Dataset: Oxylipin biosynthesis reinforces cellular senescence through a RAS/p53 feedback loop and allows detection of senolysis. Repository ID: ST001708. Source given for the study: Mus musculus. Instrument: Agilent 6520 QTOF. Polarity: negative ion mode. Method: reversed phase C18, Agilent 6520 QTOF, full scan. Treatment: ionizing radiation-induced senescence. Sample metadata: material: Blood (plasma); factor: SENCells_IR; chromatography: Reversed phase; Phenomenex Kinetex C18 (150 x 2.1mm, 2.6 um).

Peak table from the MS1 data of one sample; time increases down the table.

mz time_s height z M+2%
325.236 1606 1.7e3 - -
751.545 1606 1.4e3 - -
455.339 1606 1.3e3 - -
765.542 1606 1.3e3 - -
624.466 1606 8.5e2 - -
431.341 1607 1.8e3 - -
844.538 1607 1.5e3 - -
691.545 1607 7.8e2 - -
171.065 1608 1.6e3 - -
776.433 1608 1.4e3 - -
465.402 1608 1.4e3 - -
437.356 1608 1.1e3 - -
804.570 1608 9.6e2 - -
116.972 1608 8.8e2 - -
179.139 1608 8.4e2 - -
855.571 1609 1.2e3 - -
863.597 1609 1.2e3 - -
969.635 1609 1.1e3 - -
891.664 1609 8.1e2 - -
159.067 1610 1.8e3 - -
153.055 1610 1.3e3 - -
769.538 1610 9.2e2 - -
719.550 1610 9.1e2 - -
725.551 1610 8.9e2 - -
445.363 1610 8.4e2 - -
830.537 1612 1.4e3 - -
785.508 1612 1.4e3 - -
593.491 1612 1.4e3 - -
762.532 1612 1.0e3 - -
183.065 1612 9.6e2 - -
884.558 1612 8.4e2 - -
257.172 1613 2.1e3 - -
411.320 1613 1.7e3 - -
623.494 1613 9.9e2 - -
671.470 1613 8.0e2 - -
167.104 1614 1.7e3 - -
174.967 1614 1.4e3 - -
507.426 1614 1.2e3 - -
425.328 1614 1.1e3 - -
229.179 1614 8.9e2 - -
114.063 1614 8.1e2 - -
935.586 1615 1.9e3 - -
872.562 1615 1.9e3 - -
839.567 1615 1.9e3 - -
666.492 1615 1.7e3 - -
725.525 1615 1.5e3 - -
321.174 1615 1.5e3 - -
892.615 1615 1.0e3 - -
693.553 1615 9.8e2 - -
289.145 1615 8.7e2 - -
752.540 1615 8.1e2 - -
607.512 1616 1.1e3 - -
127.108 1616 9.9e2 - -
353.339 1616 8.5e2 - -
847.659 1616 8.2e2 - -
167.071 1617 1.7e3 - -
579.491 1617 1.3e3 - -
181.156 1617 1.2e3 - -
523.440 1617 1.0e3 - -
677.564 1617 8.2e2 - -
326.312 1617 7.8e2 - -
663.558 1617 7.6e2 - -
447.361 1618 1.7e3 - -
1036.991 1618 1.5e3 - -
948.597 1618 1.4e3 - -
765.552 1618 1.4e3 - -
594.503 1618 1.1e3 - -
782.504 1618 9.6e2 - -
727.267 1619 1.3e3 - -
184.179 1619 1.0e3 - -
710.474 1619 9.3e2 - -
109.029 1619 8.2e2 - -
805.581 1619 7.8e2 - -
171.067 1620 1.4e3 - -
736.520 1620 1.3e3 - -
769.540 1620 1.0e3 - -
206.159 1620 7.9e2 - -
593.496 1621 1.6e3 - -
709.525 1621 1.5e3 - -
807.595 1621 1.3e3 - -
321.181 1621 1.0e3 - -
463.383 1621 8.7e2 - -
211.130 1622 1.8e3 - -
751.545 1622 1.6e3 - -
493.422 1622 1.6e3 - -
241.144 1622 1.3e3 - -
81.037 1622 1.0e3 - -
397.327 1622 9.1e2 - -
553.432 1622 7.7e2 - -
284.931 1623 2.0e3 - -
143.068 1623 1.9e3 - -
718.529 1623 1.6e3 - -
577.487 1623 1.1e3 - -
1112.981 1623 9.9e2 - -
870.546 1624 2.1e3 - -
947.592 1624 1.7e3 - -
784.516 1624 1.5e3 - -
449.312 1624 1.4e3 - -
868.590 1624 1.4e3 - -
845.538 1624 1.2e3 - -
